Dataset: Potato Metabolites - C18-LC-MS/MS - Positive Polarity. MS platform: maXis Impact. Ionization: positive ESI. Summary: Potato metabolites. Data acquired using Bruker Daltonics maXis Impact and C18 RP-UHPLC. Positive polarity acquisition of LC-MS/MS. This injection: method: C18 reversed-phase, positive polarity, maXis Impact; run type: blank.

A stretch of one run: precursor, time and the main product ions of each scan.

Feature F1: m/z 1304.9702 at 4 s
strong (>30%): 701.9596 703.9634
medium (5-30%): 602.0111 681.9600 683.9466 685.9426 702.9628 711.9584 713.9643 1304.9608
weak (<5%): 212.0955 704.9708 1062.2213 1064.7047

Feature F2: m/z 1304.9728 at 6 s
strong (>30%): 701.9590 703.9580
medium (5-30%): 683.9485 685.9516 702.9684 704.9637 711.9537 713.9564 1304.9667
weak (<5%): 561.0019 622.0092 686.3284 967.9453 992.1774

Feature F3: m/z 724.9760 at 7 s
strong (>30%): 701.9594 703.9572
medium (5-30%): 540.9963 582.0140 602.0151 622.0409 628.0461 681.9584 683.9531 702.9676 704.0740 711.9557 713.9460 724.9787

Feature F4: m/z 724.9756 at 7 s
strong (>30%): 701.9592 703.9580
medium (5-30%): 87.0411 582.0142 596.2204 602.0116 637.9614 681.9455 683.9568 685.9412 702.9753 704.9611 711.9591 713.9451

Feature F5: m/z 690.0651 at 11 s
strong (>30%): 622.0275
medium (5-30%): 281.9584 394.9931 413.9573 464.2212 477.9901 519.9975 524.6668 540.0065 582.0233 583.8468 602.0189 623.0310 677.9557

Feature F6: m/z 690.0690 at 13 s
strong (>30%): 622.0255
medium (5-30%): 279.9953 335.8242 372.9769 431.8204 478.0268 540.0106 556.1497 582.0371 602.0375 623.0265
weak (<5%): 442.9227 477.9862 499.9973

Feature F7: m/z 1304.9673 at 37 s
strong (>30%): 701.9582 703.9594
medium (5-30%): 681.9625 683.9485 684.9516 685.9465 702.9736 704.9491 711.9591 712.9529 713.9536 902.1166 1069.9802 1304.9714

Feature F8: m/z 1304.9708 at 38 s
strong (>30%): 701.9585 703.9609 1304.9832
medium (5-30%): 640.9583 681.9356 682.0223 683.9481 685.9504 702.9698 704.9590 711.9572 713.9473 714.9573 1052.1044

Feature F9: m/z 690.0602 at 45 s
strong (>30%): 622.0287
medium (5-30%): 249.9461 343.2102 495.5696 506.4465 519.9958 540.0079 558.0694 563.0076 621.8529 623.0321 627.4833 659.1007 668.0126

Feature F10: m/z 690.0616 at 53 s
strong (>30%): 622.0263
medium (5-30%): 227.9333 331.9512 418.8869 431.4981 455.9825 540.1271 557.9892 562.0075 582.0151 623.0382 623.0966 624.0190 647.7054

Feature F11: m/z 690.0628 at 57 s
strong (>30%): 622.0280
medium (5-30%): 221.0370 378.4303 476.0058 477.9938 509.7675 514.7446 516.7043 524.6759 540.0093 602.0197 623.0289 628.0860
weak (<5%): 311.9525

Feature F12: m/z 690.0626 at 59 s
strong (>30%): 622.0262
medium (5-30%): 115.9661 172.8648 290.9312 291.0551 352.9774 477.9908 478.0660 511.0432 540.0071 562.0030 602.0334 623.0229 638.9910

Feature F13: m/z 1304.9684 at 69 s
strong (>30%): 701.9583 703.9575 1304.9681
medium (5-30%): 352.8354 581.9907 602.0187 681.9594 683.9531 685.9562 702.9590 705.9497 711.9534 713.9523 727.0127

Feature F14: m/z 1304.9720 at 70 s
strong (>30%): 701.9627 703.9601
medium (5-30%): 637.9524 683.9560 685.7451 696.8069 702.9658 704.9626 705.9641 711.9724 712.9653 713.9541 1150.0497 1304.9762

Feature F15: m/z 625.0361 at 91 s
strong (>30%): 622.0286 623.0315
medium (5-30%): 393.9686 475.9923 477.9889 540.0048 558.0153
weak (<5%): 331.9515 413.9774 415.9722 455.9868 478.9939 541.0087

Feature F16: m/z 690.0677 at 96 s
strong (>30%): 622.0281
medium (5-30%): 198.7768 369.3378 416.8629 421.9160 457.7876 508.4887 539.9962 541.0082 581.9993 602.0106 622.1061 623.0328 678.8323

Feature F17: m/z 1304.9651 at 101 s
strong (>30%): 683.9506 701.9621 703.9615
medium (5-30%): 582.0162 622.0337 684.1431 685.9450 702.9594 704.9636 711.9525 712.9533 712.9750 713.9605 1057.4644

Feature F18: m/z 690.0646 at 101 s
strong (>30%): 622.0305
medium (5-30%): 115.9684 244.8829 353.9460 415.9641 475.9906 505.9252 540.0108 589.7186 602.0223 621.7344 623.0336 625.8561 648.9771

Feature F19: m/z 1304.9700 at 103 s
strong (>30%): 701.9623 703.9598
medium (5-30%): 602.0331 683.9510 684.9491 685.4856 685.9678 702.9637 704.9534 711.9574 712.9557 713.9586 973.0566 1304.9760

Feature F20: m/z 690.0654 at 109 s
strong (>30%): 622.0276
medium (5-30%): 270.9892 288.9489 477.9868 507.0325 520.0042 540.0038 542.4169 600.7926 600.9632 602.0222 623.0385 624.2447 627.9811

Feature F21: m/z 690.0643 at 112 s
strong (>30%): 622.0287
medium (5-30%): 205.0206 304.9000 384.2740 446.2139 446.3904 457.9767 519.9911 540.0061 540.0721 561.6885 602.0350 621.3325 623.0284

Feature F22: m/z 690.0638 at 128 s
strong (>30%): 622.0264
medium (5-30%): 287.7369 478.0007 491.6687 519.9952 540.0007 582.0146 602.0302 623.0271 623.0900 649.9713 673.5947
weak (<5%): 311.9428 648.4800

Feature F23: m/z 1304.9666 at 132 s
strong (>30%): 701.9603 703.9577
medium (5-30%): 602.0325 622.0467 683.9532 684.0642 685.9419 702.9638 704.9694 706.8047 711.9534 712.9948 713.9656 1304.9685

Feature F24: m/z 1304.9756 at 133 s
strong (>30%): 701.9581 703.9612
medium (5-30%): 582.0184 622.0382 681.9426 683.9536 685.9510 702.9660 704.9610 711.9535 713.9575 970.8734 1069.5498 1304.9701

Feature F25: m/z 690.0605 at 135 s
strong (>30%): 540.0090 622.0267
medium (5-30%): 86.1013 191.9708 331.9476 393.9706 395.7156 461.2870 477.9883 519.9926 557.9946 602.0193 623.0280 628.0361

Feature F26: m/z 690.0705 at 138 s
strong (>30%): 622.0239
medium (5-30%): 125.9890 269.9951 440.4489 448.3540 456.9966 508.9057 582.0236 602.0217 603.0142 609.7494 623.0350 663.1238 667.5139

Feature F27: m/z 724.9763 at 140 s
strong (>30%): 701.9581 703.9572
medium (5-30%): 101.0018 363.7989 529.2722 547.2995 570.3390 602.0143 644.0297 681.9542 702.9642 704.9806 711.9639 724.9773

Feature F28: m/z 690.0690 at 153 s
strong (>30%): 622.0267
medium (5-30%): 105.9836 375.9742 416.0013 449.2851 456.0086 467.4785 540.0120 602.0139 621.9302 623.0303 624.8163 625.8356 649.9683

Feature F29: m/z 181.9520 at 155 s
strong (>30%): 97.9696 113.9634
medium (5-30%): 95.9719 98.9640 99.9382 100.9335 111.9689 112.9559 118.9421 126.9676 128.9392 131.9738 141.9595 152.9006

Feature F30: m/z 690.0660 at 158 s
strong (>30%): 622.0276
medium (5-30%): 131.0038 294.9316 440.2362 455.9830 461.2571 478.0035 512.0550 540.0054 553.9575 602.0180 623.0301 624.0362 671.9753

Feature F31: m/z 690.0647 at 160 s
strong (>30%): 622.0252
medium (5-30%): 278.0623 368.8221 428.8506 442.4458 540.0090 558.0153 579.4064 602.0165 621.7833 622.1193 623.0209 624.0322 649.5337

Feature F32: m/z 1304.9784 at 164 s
strong (>30%): 701.9618 703.9584 1304.9750
medium (5-30%): 653.9300 683.9462 684.9509 685.9460 702.9678 711.9547 713.9398
weak (<5%): 681.9615 704.9637 775.0732 786.4961

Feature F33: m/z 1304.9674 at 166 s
strong (>30%): 701.9583 703.9628
medium (5-30%): 476.8977 602.0233 619.9161 681.9932 683.9459 685.9524 702.1152 702.9596 704.9742 711.9573 1263.4271 1304.9645

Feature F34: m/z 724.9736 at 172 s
strong (>30%): 701.9579 703.9602
medium (5-30%): 440.4741 469.2601 550.0756 602.0254 624.2650 663.9661 681.9568 683.9498 702.9701 704.9662 711.9565 722.9596

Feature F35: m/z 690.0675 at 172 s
strong (>30%): 622.0280
medium (5-30%): 133.0646 300.7583 336.9402 417.8745 456.0037 540.0062 558.0353 602.0253 622.1728 622.2397 623.0251 649.4944 651.4914

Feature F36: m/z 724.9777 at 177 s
strong (>30%): 683.9426 701.9615 702.9592 703.9639
medium (5-30%): 522.7334 561.0131 602.0264 622.0159 622.0471 637.9477 681.9653 704.9982 711.9527 712.0256

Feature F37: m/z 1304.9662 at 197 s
strong (>30%): 701.9616 703.9583
medium (5-30%): 661.9217 681.9584 683.9586 685.9513 692.8451 702.1923 702.9651 704.9589 711.9539 713.9519 997.9609 1304.9742

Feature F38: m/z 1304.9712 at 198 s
strong (>30%): 701.9583 703.9568
medium (5-30%): 681.9680 683.9445 702.9656 704.9681 711.9526 712.9704 713.9376 1304.9688
weak (<5%): 307.0215 685.9522 702.1137 724.9611

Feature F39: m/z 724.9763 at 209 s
strong (>30%): 701.9567 703.9572
medium (5-30%): 104.0743 565.7663 582.0106 622.0357 629.0184 644.0374 681.9476 683.9504 702.9543 704.9708 711.9571 724.9867

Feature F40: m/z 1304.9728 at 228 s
strong (>30%): 701.9595 703.9550
medium (5-30%): 683.9474 684.9904 685.9503 686.9585 689.4362 702.9651 711.9576 712.9575 917.6008 928.0017 969.0452 1304.9677

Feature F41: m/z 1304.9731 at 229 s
strong (>30%): 701.9568 703.9597
medium (5-30%): 622.0295 644.0433 683.9508 684.9539 697.0322 697.1372 702.9547 704.9522 711.9572 713.9643 1122.2561 1304.9663

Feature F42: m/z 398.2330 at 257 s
strong (>30%): 115.9597 133.9698
medium (5-30%): 113.9643 131.9743 243.9386 247.9379 258.8797 265.9481 295.9717 309.9568 333.9459 350.9641 355.9586 393.9719

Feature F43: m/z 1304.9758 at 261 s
strong (>30%): 701.9575 703.9604
medium (5-30%): 622.0426 683.9288 683.9680 685.9455 702.9661 704.9742 711.9498 713.9642 875.6598 939.4247 1095.5018 1304.9786

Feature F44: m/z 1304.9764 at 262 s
strong (>30%): 701.9568 703.9600
medium (5-30%): 572.1782 573.0489 623.9568 681.9523 683.9464 684.1561 684.9592 685.9368 702.9611 711.9519 1114.2382 1304.9655

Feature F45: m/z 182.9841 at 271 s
strong (>30%): 97.9687 113.9636 116.9741
medium (5-30%): 88.9323 98.9665 99.9495 100.9336 101.9486 115.9619 118.9420 126.9683 128.9384 136.9532 141.9581

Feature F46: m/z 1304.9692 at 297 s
strong (>30%): 701.9591 703.9608
medium (5-30%): 623.0571 683.9476 684.0909 685.9539 702.9599 706.8155 711.9468 711.9798 752.1783 1045.9800 1079.9084 1289.5049

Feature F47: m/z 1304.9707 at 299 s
strong (>30%): 701.9600 703.9577 711.9607
medium (5-30%): 622.0389 683.9445 685.9626 702.9607 704.9581 966.4122 1060.0194 1176.1296 1209.5170 1269.0586 1304.9542

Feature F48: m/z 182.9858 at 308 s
strong (>30%): 97.9684 98.9636 113.9633 118.9426
medium (5-30%): 84.9466 85.9280 90.9070 100.9342 101.9473 102.9556 111.9799 115.9612 116.9716 131.9772

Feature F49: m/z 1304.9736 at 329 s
strong (>30%): 701.9607 703.9562
medium (5-30%): 622.0243 683.9517 702.9600 704.9594 711.9529 971.1830 987.4542 994.1133 1135.9194 1218.9110 1237.7471 1304.9672

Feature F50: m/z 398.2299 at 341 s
strong (>30%): 115.9603
medium (5-30%): 116.9715 133.9684 190.9832 205.9857 248.9834 316.9848 329.9908 334.9322 353.9527 373.9627 375.9706 393.9671 395.9711

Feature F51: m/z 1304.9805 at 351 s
strong (>30%): 701.9579 703.9553 1304.9791
medium (5-30%): 240.9934 622.0301 681.9548 683.9351 684.9504 702.9587 711.9405 711.9930 886.4008 1051.4202 1148.3176

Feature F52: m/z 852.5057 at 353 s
strong (>30%): 852.5091
medium (5-30%): 84.9612 326.1804 658.7383 660.7351 677.3311 683.6537 686.8964 697.0905 715.2929 728.7028 762.9205 830.5051 850.7683

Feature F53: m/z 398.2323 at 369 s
strong (>30%): 115.9590 133.9702 247.9308
medium (5-30%): 74.9319 113.9598 243.9456 269.9401 295.9728 309.9535 311.9481 333.9460 355.9477 373.9644 393.9762

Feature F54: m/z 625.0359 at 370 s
strong (>30%): 622.0281 623.0306
medium (5-30%): 393.9720 477.9886 540.0049 541.0082 558.0175
weak (<5%): 289.9444 331.9528 351.9574 413.9749 415.9745 455.9865 475.9908

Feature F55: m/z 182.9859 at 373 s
strong (>30%): 97.9683 113.9638 116.9700 131.9699
medium (5-30%): 98.9638 100.9307 101.9452 110.9616 114.9551 118.9411 126.9684 128.9394 130.9469 130.9661

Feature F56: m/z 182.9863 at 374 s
strong (>30%): 97.9687 118.9417
medium (5-30%): 95.9754 97.9971 98.9671 100.9338 112.9556 113.9632 116.9721 126.9661 131.9733 140.0509 141.9600 148.9619

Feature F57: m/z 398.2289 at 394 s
strong (>30%): 115.9593
medium (5-30%): 113.9643 125.9972 133.9690 228.9086 229.9201 247.9323 309.9489 313.9391 329.9645 333.9532 355.9481 393.9666 395.9662

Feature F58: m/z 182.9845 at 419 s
strong (>30%): 97.9696 116.9721 118.9436
medium (5-30%): 90.9031 90.9575 92.8977 96.9410 98.9707 100.9337 101.9514 113.9615 128.9404 131.9723 142.0937

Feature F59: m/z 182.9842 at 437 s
strong (>30%): 97.9686 98.9617 100.9311 113.9645
medium (5-30%): 89.9402 101.9572 102.8950 116.9729 118.9416 126.9664 130.9662 131.9714 140.9543 141.9583

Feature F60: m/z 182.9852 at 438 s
strong (>30%): 97.9699 100.9325 113.9637
medium (5-30%): 95.9762 97.9970 101.0457 101.9515 111.9671 115.9682 116.9750 118.9432 126.9694 128.9369 136.9518
